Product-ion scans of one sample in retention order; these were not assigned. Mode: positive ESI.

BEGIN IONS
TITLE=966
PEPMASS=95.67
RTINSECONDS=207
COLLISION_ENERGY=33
94.92 64
95.94 100
END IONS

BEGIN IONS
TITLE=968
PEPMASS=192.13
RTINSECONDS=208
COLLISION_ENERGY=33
174.83 100
END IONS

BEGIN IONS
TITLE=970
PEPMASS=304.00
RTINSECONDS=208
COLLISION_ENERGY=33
199.07 19
271.16 3
285.29 9
286.02 4
286.81 100
END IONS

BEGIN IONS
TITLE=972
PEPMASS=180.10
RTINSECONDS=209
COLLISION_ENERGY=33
90.80 6
131.99 9
132.97 41
133.97 39
135.00 8
147.01 4
148.00 6
151.05 4
161.02 9
162.14 15
162.98 100
END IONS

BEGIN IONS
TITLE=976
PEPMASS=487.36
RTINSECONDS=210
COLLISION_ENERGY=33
203.15 6
251.16 8
259.13 16
307.34 6
325.24 100
326.20 12
469.33 3
END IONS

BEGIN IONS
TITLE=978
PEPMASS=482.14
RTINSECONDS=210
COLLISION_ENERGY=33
285.29 66
301.24 3
429.25 100
447.35 66
463.22 15
464.37 6
465.15 6
END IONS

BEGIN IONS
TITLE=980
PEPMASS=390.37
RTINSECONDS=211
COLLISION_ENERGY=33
313.35 100
314.38 40
315.36 5
325.23 35
326.33 29
327.25 7
343.22 16
344.39 10
371.39 72
372.38 54
373.48 12
END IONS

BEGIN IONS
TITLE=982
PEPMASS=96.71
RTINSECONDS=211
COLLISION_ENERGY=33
95.82 99
96.86 100
END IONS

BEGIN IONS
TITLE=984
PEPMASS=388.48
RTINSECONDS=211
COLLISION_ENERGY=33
312.36 13
313.31 100
324.57 6
325.38 48
342.31 3
343.39 16
370.48 14
371.27 80
END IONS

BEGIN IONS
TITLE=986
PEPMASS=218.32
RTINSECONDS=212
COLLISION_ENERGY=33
69.93 5
87.87 21
102.00 18
105.99 20
154.91 5
173.08 4
174.15 6
199.08 4
200.16 100
201.12 16
END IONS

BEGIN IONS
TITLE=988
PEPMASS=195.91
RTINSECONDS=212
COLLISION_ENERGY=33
163.05 15
163.94 100
177.07 7
178.09 5
181.71 4
END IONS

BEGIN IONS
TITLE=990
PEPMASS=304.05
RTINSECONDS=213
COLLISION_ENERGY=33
199.15 18
285.10 4
286.81 100
END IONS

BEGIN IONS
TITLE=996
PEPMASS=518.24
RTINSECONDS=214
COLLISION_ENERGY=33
227.32 11
239.07 4
245.22 16
263.32 8
285.21 10
303.33 15
321.14 4
465.35 4
485.33 100
486.40 23
487.41 14
END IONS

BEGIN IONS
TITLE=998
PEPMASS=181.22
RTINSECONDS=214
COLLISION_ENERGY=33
133.01 52
133.95 100
134.97 43
136.05 6
161.93 4
162.93 4
END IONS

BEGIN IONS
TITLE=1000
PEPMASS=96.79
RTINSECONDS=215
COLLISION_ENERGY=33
95.90 47
96.85 100
END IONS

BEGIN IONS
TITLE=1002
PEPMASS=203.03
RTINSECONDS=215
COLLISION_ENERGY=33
158.49 18
159.14 100
168.13 3
184.25 9
185.18 25
END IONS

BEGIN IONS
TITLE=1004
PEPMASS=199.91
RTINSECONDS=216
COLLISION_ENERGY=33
182.02 100
END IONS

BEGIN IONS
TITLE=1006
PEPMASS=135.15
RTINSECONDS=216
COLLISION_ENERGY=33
88.90 2
134.97 100
END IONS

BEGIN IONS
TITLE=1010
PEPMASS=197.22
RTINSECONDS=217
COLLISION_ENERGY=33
114.13 6
140.14 4
150.35 4
160.99 4
163.06 45
164.04 79
164.98 24
165.99 11
168.15 4
168.97 3
170.06 3
178.09 24
179.15 30
180.08 100
181.15 11
END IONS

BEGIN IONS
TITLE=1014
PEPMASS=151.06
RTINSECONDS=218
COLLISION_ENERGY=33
122.04 15
122.99 100
124.08 11
133.04 3
150.97 34
END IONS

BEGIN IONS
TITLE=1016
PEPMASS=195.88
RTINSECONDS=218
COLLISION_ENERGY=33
134.04 4
135.10 3
149.14 4
162.91 60
163.85 100
164.88 3
177.07 17
178.05 17
179.02 12
181.47 4
END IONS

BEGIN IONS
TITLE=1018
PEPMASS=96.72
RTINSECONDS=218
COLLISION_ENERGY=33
54.91 1
68.02 1
92.91 1
94.95 1
96.80 100
END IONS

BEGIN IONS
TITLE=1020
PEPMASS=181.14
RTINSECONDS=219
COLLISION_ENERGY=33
132.18 8
133.09 67
134.05 100
134.98 25
161.07 3
161.98 4
163.12 7
END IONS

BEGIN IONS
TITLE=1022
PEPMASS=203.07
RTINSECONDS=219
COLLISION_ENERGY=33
156.07 6
159.16 5
166.79 8
167.97 8
169.97 5
170.93 6
175.06 6
184.14 30
185.05 100
186.14 6
END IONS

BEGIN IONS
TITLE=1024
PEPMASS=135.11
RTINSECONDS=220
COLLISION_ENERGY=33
88.90 12
107.03 1
116.98 1
134.97 100
END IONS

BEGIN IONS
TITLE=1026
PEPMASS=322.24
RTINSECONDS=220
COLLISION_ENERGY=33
305.18 100
END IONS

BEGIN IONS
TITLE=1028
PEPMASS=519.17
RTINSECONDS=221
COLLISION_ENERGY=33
217.07 4
291.23 6
321.24 14
323.28 47
327.33 17
339.07 28
341.21 100
357.21 58
487.34 7
501.27 8
END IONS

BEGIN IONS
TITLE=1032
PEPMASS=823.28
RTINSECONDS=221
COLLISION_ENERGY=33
325.35 3
357.08 4
629.48 18
643.49 50
659.37 4
661.26 100
804.76 4
805.39 8
END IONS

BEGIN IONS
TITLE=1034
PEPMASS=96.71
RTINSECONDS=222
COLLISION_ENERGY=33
68.94 1
96.88 100
END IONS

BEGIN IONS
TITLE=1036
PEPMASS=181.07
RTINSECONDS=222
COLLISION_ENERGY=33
131.98 6
133.04 70
134.07 100
135.04 23
148.96 4
160.91 3
161.99 6
162.99 24
END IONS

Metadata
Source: Nicotiana tabacum
Strain: White Burley
Material: leaf
Method: LC-MS positive ion mode, Thermo LTQ
Study: M-CMV infected Nicotiana tabacum
Repository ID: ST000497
